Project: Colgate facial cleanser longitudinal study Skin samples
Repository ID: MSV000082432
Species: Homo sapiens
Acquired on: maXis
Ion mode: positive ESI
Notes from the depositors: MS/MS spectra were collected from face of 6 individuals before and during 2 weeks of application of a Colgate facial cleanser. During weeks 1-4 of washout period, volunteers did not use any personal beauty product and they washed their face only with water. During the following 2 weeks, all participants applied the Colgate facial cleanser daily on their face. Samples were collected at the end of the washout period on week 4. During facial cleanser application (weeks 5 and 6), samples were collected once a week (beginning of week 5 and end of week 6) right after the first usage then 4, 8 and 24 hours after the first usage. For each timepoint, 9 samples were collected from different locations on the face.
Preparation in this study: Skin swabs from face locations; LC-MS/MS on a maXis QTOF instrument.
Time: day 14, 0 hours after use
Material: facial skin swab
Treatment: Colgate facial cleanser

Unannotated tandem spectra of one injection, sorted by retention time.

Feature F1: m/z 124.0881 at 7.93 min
+++ [50-100%]: 124.0875
+ [0-15%]: 83.0640	121.9659

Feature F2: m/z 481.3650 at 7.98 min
+++ [50-100%]: 481.3610
+ [0-15%]: 87.0818	111.1147	117.0908	200.1934	223.1228	385.3388	463.3488	479.2952	479.3586

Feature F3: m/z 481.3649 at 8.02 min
+++ [50-100%]: 481.3663
+ [0-15%]: 95.0817	231.1910	235.2028	239.1416	335.1519	463.4024	464.3976	479.2578	479.3461

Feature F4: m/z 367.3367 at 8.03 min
+++ [50-100%]: 367.3388
++ [15-50%]: 145.1015	159.1200	163.0728	175.1322	181.0859	181.1213	221.0782	311.2868	322.3509

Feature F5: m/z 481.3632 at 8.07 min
+++ [50-100%]: 481.3660
++ [15-50%]: 173.1543
+ [0-15%]: 117.0903	143.0633	175.1267	209.1215	231.1275	233.1726	291.2262	479.3485

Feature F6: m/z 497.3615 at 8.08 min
+++ [50-100%]: 497.3597
++ [15-50%]: 381.2801	439.3134	495.3458
+ [0-15%]: 107.0734	188.1006	423.2799	439.3972	495.4087	495.4770

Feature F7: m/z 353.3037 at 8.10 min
+++ [50-100%]: 331.3034	353.2993
+ [0-15%]: 97.1008	139.1105	153.1245	211.1874	251.1301	251.2684	307.2592	318.3226

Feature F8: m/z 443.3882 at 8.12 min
+++ [50-100%]: 93.0732	107.0897	121.1045	135.1214	163.1492	177.1666	215.1783	259.2448	425.3859	441.3764

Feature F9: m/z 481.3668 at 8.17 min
+++ [50-100%]: 481.3634
++ [15-50%]: 479.3453
+ [0-15%]: 115.1114	175.1181	217.1048	221.1289	237.1186	280.1745	302.1531	428.3267

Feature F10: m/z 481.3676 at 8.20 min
+++ [50-100%]: 481.3672
++ [15-50%]: 479.3494
+ [0-15%]: 107.0895	129.0560	151.1423	189.0234	190.0907	331.2185	423.1907	479.5242

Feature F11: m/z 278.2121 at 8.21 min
+++ [50-100%]: 278.2146
++ [15-50%]: 166.0882
+ [0-15%]: 93.0722	151.0607	167.0851	169.0018	243.1940	261.1815

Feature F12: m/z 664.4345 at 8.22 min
+++ [50-100%]: 664.4299
++ [15-50%]: 85.1017	117.0892	177.1151	215.0164	227.1424	265.1421	347.1622	391.1652	662.4728

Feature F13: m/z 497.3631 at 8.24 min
+++ [50-100%]: 497.3629
++ [15-50%]: 183.0982	295.2409	338.2588	355.2559	381.2722	439.3175
+ [0-15%]: 137.1315	255.2237	440.3218

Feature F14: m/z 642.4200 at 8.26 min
+++ [50-100%]: 275.1923	640.4403	642.4259
++ [15-50%]: 175.1473	204.0504	319.2261	322.2654	327.3007	485.3318	639.4957

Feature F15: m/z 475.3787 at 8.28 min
+++ [50-100%]: 188.1524	217.1889	243.1575	257.1870	473.3601
++ [15-50%]: 184.8874	257.2201	316.2829	433.2731	473.2753

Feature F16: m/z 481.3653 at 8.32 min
+++ [50-100%]: 481.3607
++ [15-50%]: 479.3473
+ [0-15%]: 87.0423	127.1096	193.1598	387.2916	419.3413	436.4169	437.4273	479.3856

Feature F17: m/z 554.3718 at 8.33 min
+++ [50-100%]: 554.3795
++ [15-50%]: 89.0604	99.0785	105.0703	117.0972	252.2661	551.3602	551.6310	551.9027	552.3941

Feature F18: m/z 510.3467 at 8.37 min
+++ [50-100%]: 173.1562	231.2075	270.2481	280.2645	284.2613	285.2621	385.9609	508.4704	508.5708	510.3394

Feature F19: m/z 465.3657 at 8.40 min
+++ [50-100%]: 463.3556
++ [15-50%]: 89.0618	95.0825	102.0717	177.1321	221.1390	281.2526	282.2530	419.3448	460.2807

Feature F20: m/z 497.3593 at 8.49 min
+++ [50-100%]: 495.3030	497.3601
++ [15-50%]: 195.1007
+ [0-15%]: 165.0881	167.1031	183.1007	249.1461	297.2230	339.2350	355.2592

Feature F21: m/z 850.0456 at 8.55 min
+++ [50-100%]: 808.0020
++ [15-50%]: 809.0123	850.0522
+ [0-15%]: 299.9297	431.9564	543.9708	563.9791	655.9737	675.9980	847.5776

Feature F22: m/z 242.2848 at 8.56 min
+++ [50-100%]: 242.2836
+ [0-15%]: 202.0967

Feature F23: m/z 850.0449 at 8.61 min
+++ [50-100%]: 807.9980
++ [15-50%]: 850.0560
+ [0-15%]: 117.0899	188.9565	246.9223	431.9462	543.9586	563.9695	675.9775	809.0040

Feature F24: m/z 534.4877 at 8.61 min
+++ [50-100%]: 534.4922
++ [15-50%]: 280.2646	282.2813	296.2559	298.2791	516.4626
+ [0-15%]: 113.0991	227.1564	237.2285	254.2483

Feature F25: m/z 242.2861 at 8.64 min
+++ [50-100%]: 242.2873
+ [0-15%]: 83.0581	110.1088	175.8687	207.1539	215.1930	226.1753

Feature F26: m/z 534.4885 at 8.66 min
+++ [50-100%]: 280.2605	534.4821
++ [15-50%]: 175.1568	219.2035	281.2660	296.2526	297.2665	323.1761	509.3796	516.4803

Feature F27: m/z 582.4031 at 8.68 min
+++ [50-100%]: 582.4012
+ [0-15%]: 81.0322	115.1129	173.1539	231.1974	233.1808	243.1812	311.2221	487.3213	566.5068

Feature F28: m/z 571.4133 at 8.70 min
+++ [50-100%]: 115.1127	173.1556
++ [15-50%]: 81.0326	117.0929	174.1559	175.1324	214.1565	231.1962	233.1775
+ [0-15%]: 429.2800

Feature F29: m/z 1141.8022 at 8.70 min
+++ [50-100%]: 1141.8186
+ [0-15%]: 309.2208	377.2510	381.2502	448.2858	1049.7321	1076.2346	1126.7362	1139.7980	1139.8748

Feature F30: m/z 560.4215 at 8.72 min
+++ [50-100%]: 115.1115	117.0913	173.1538	175.1323
++ [15-50%]: 233.1742	234.1783
+ [0-15%]: 115.0749	291.2180	349.2553	350.2621
